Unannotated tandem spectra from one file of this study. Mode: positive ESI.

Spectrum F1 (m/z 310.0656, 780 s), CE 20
70-100%: [305.060]
0-10%: [287.050, 310.065]

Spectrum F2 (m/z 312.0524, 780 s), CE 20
70-100%: [227.037]
30-70%: [271.026, 289.037]
10-30%: [266.162, 284.173, 288.929]
0-10%: [74.096, 149.096, 178.228, 190.084, 196.072, 209.026, 245.047, 248.900, 268.179, 270.870, 270.918, 288.879, 306.905, 307.049]

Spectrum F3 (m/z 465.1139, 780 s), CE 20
70-100%: [229.050]
10-30%: [405.082]
0-10%: [249.043, 289.142, 437.055]

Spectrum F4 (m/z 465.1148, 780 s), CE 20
70-100%: [229.050]
10-30%: [405.083]
0-10%: [178.226, 289.105, 289.141, 419.046]

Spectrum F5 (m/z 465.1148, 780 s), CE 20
70-100%: [229.050]
10-30%: [178.227]
0-10%: [241.263, 289.142, 299.080, 309.215, 318.397, 331.050, 359.043, 405.083, 421.733]

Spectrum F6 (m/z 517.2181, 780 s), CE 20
70-100%: [517.219]
0-10%: [54.957, 135.096, 145.937, 182.117, 249.243, 326.221, 341.062, 341.100, 341.186, 363.945, 423.933, 470.560, 499.490]

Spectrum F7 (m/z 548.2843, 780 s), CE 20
70-100%: [548.284]
0-10%: [66.962, 73.907, 113.105, 115.951, 119.042, 132.922, 190.167, 208.861, 257.026, 277.021, 281.222, 299.208, 309.103, 329.100, 419.119, 504.293]

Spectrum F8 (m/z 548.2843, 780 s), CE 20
70-100%: [548.284]
0-10%: [54.940, 73.946, 115.070, 148.130, 149.007, 164.175, 206.856, 362.042, 368.772, 386.700, 431.790, 504.295, 516.130]

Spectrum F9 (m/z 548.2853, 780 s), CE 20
70-100%: [548.283]
0-10%: [100.985, 111.944, 163.941, 176.092, 208.013, 294.090, 313.681, 318.393, 326.160, 338.127, 373.091, 433.266, 472.247, 504.294, 508.947, 513.106, 516.717]

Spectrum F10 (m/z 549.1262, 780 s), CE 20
70-100%: [373.090]
0-10%: [199.021, 373.199]

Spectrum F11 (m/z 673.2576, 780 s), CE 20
70-100%: [497.236, 673.261]
0-10%: [72.977, 231.245, 256.061, 262.304, 263.793, 285.884, 409.048, 446.908, 472.991, 475.435, 563.906, 578.491]

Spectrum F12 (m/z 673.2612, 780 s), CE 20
70-100%: [673.262]
30-70%: [497.235]
0-10%: [59.994, 73.003, 124.968, 245.755, 277.711, 296.219, 296.921, 332.291, 334.697, 355.331, 383.081, 403.381, 477.503, 574.577, 602.258, 603.643, 626.939]

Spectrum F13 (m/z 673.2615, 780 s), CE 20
70-100%: [497.236, 673.261]
0-10%: [50.946, 67.945, 152.860, 153.117, 195.244, 239.725, 268.805, 287.007, 307.727, 345.371, 374.904, 418.497, 495.660, 520.608, 547.063, 589.796, 658.974]

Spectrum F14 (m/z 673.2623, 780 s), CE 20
70-100%: [497.236, 673.262]
0-10%: [65.081, 102.138, 124.058, 153.951, 158.047, 178.230, 311.745, 612.529, 644.610, 650.817, 671.733]

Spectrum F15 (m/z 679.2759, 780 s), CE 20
70-100%: [679.278]
10-30%: [178.226, 483.238]
0-10%: [53.922, 98.871, 109.909, 134.942, 144.923, 306.806, 471.777, 488.871, 542.886, 587.047, 664.993]

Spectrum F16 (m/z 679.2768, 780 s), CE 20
70-100%: [679.277]
10-30%: [178.228, 483.238, 521.208]
0-10%: [56.061, 133.086, 213.025, 218.866, 218.877, 282.196, 364.001, 386.739, 663.168]

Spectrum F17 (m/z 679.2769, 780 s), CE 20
70-100%: [679.278]
10-30%: [483.241]
0-10%: [66.892, 69.060, 96.035, 147.876, 158.008, 189.211, 295.812, 313.716, 319.996, 349.284, 376.058, 433.763, 477.345, 496.963, 503.245, 521.209, 537.937, 613.711, 641.193, 660.862]

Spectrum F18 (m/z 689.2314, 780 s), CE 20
70-100%: [513.199]
10-30%: [689.233]
0-10%: [123.842, 243.835, 284.183, 352.843, 386.732, 430.029, 430.207, 464.807, 513.998, 581.511, 624.939, 635.808, 671.225]

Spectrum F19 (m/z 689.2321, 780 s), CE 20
70-100%: [513.200]
10-30%: [689.232]
0-10%: [83.034, 88.026, 93.921, 118.109, 309.068, 349.060, 442.302, 677.793]

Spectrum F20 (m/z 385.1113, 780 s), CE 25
70-100%: [209.079]
10-30%: [209.115]
0-10%: [199.022]

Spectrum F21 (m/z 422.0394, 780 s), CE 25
70-100%: [306.028, 334.023]
30-70%: [278.033]
10-30%: [135.042, 144.043, 193.121, 206.017, 232.996, 236.022, 254.032, 260.022, 265.986, 283.997, 288.017, 316.012, 324.038, 352.033]
0-10%: [162.990, 175.110, 186.990, 205.001, 211.132, 245.041, 245.116, 246.110, 251.007, 264.018, 264.055, 279.001, 279.035, 282.065, 296.043, 306.064, 307.031, 314.033, 335.026]

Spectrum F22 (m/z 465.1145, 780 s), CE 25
70-100%: [229.050]
0-10%: [289.105, 289.141]

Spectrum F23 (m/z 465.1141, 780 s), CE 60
70-100%: [229.049]
30-70%: [157.065, 185.060]
10-30%: [61.040, 178.226]
0-10%: [56.965, 73.010, 84.960, 144.981, 162.991, 166.793, 211.197, 237.079, 261.042, 279.053, 301.820, 325.889, 369.708]

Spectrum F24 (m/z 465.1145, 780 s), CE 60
70-100%: [229.050]
30-70%: [157.065, 185.060]
0-10%: [61.040, 73.029, 85.028, 128.986, 129.070, 144.981, 162.992, 168.856, 201.116, 261.044, 279.054, 384.005]

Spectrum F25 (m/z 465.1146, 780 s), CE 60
70-100%: [229.049]
30-70%: [157.065, 185.060]
0-10%: [61.040, 84.960, 85.029, 129.070, 144.981, 162.991, 178.227, 261.044, 279.054]

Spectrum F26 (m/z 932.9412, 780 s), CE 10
70-100%: [440.215]
30-70%: [300.156]
10-30%: [497.237]
0-10%: [136.114, 412.218, 422.205, 441.218, 596.846, 726.860, 767.368, 811.671, 869.981, 871.107]

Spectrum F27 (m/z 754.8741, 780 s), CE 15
70-100%: [300.156]
30-70%: [424.219]
10-30%: [70.065, 254.150, 454.231, 521.273, 551.284]
0-10%: [56.037, 73.969, 103.937, 125.139, 203.103, 214.770, 221.809, 268.130, 268.957, 274.951, 301.159, 305.683, 357.176, 358.910, 367.199, 425.223, 460.434, 552.283, 605.302, 622.609, 624.870, 691.338, 754.870]

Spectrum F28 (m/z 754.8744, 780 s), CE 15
70-100%: [300.156]
30-70%: [424.220]
10-30%: [70.065, 301.159, 425.223, 454.230, 521.273, 551.283]
0-10%: [63.948, 106.936, 153.849, 155.958, 161.926, 189.987, 203.103, 203.798, 240.266, 268.129, 279.053, 288.082, 289.923, 367.198, 414.942, 487.060, 490.996, 499.041, 552.284, 585.350, 675.150]

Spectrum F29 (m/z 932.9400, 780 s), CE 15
70-100%: [440.214]
30-70%: [300.155]
10-30%: [412.220, 441.217, 497.235]
0-10%: [122.911, 244.852, 283.805, 301.157, 312.155, 324.677, 341.146, 404.236, 422.203, 457.754, 470.225, 515.394, 567.280, 569.791, 588.259, 648.302, 668.664, 744.417, 749.755, 765.074, 794.031, 830.965, 909.741]

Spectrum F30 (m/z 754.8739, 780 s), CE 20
70-100%: [300.156]
30-70%: [424.220]
10-30%: [70.065, 178.227, 203.103, 454.231, 521.270]
0-10%: [58.063, 75.878, 93.881, 118.883, 138.064, 204.914, 240.157, 258.137, 282.146, 301.160, 317.102, 367.198, 396.222, 438.140, 486.209, 517.223, 551.281, 569.642, 592.287, 745.973]

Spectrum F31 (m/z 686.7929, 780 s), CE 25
70-100%: [314.172]
30-70%: [274.093]
10-30%: [167.034, 204.087]
0-10%: [178.225, 179.035, 195.058, 197.045, 235.178, 256.083, 262.742, 275.097, 292.104, 315.176, 385.306, 513.770, 583.908, 612.112]

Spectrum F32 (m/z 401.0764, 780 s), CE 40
70-100%: [243.054]
30-70%: [225.044]
10-30%: [181.053, 199.064, 261.065]
0-10%: [50.989, 56.050, 70.065, 93.124, 141.059, 146.997, 151.075, 171.995, 189.128, 197.049, 217.075, 223.168, 225.022, 225.079, 225.160, 232.926, 243.092, 257.826, 335.938, 360.116, 367.834, 377.402, 378.126]

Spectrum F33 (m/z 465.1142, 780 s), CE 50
70-100%: [229.050]
10-30%: [157.065, 185.060]
0-10%: [261.044, 279.054, 407.190]

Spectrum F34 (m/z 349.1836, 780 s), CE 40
70-100%: [349.183]
0-10%: [54.068, 84.081, 84.959, 86.030, 93.933, 129.047, 144.980, 160.028, 209.133, 212.002, 215.033, 217.133, 228.092, 244.296, 289.016, 331.154]

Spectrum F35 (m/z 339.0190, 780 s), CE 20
70-100%: [316.003]
30-70%: [272.013]
10-30%: [226.008, 254.003, 297.992]
0-10%: [211.977, 244.018, 334.013]

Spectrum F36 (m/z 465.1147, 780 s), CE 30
70-100%: [229.050]
0-10%: [141.018, 199.075, 200.079, 289.106]

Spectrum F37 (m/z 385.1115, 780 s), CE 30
70-100%: [209.079]
10-30%: [209.115]
0-10%: [127.841, 158.995, 199.021, 214.918, 227.077, 232.929, 239.301, 248.900, 263.961, 287.081]

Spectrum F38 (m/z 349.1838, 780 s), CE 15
70-100%: [349.184]

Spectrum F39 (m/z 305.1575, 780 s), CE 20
70-100%: [305.158]

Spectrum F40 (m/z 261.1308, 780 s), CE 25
70-100%: [261.131]
0-10%: [84.959, 120.080, 175.908, 219.898, 237.908, 255.919]

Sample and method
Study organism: Homo sapiens
Dataset: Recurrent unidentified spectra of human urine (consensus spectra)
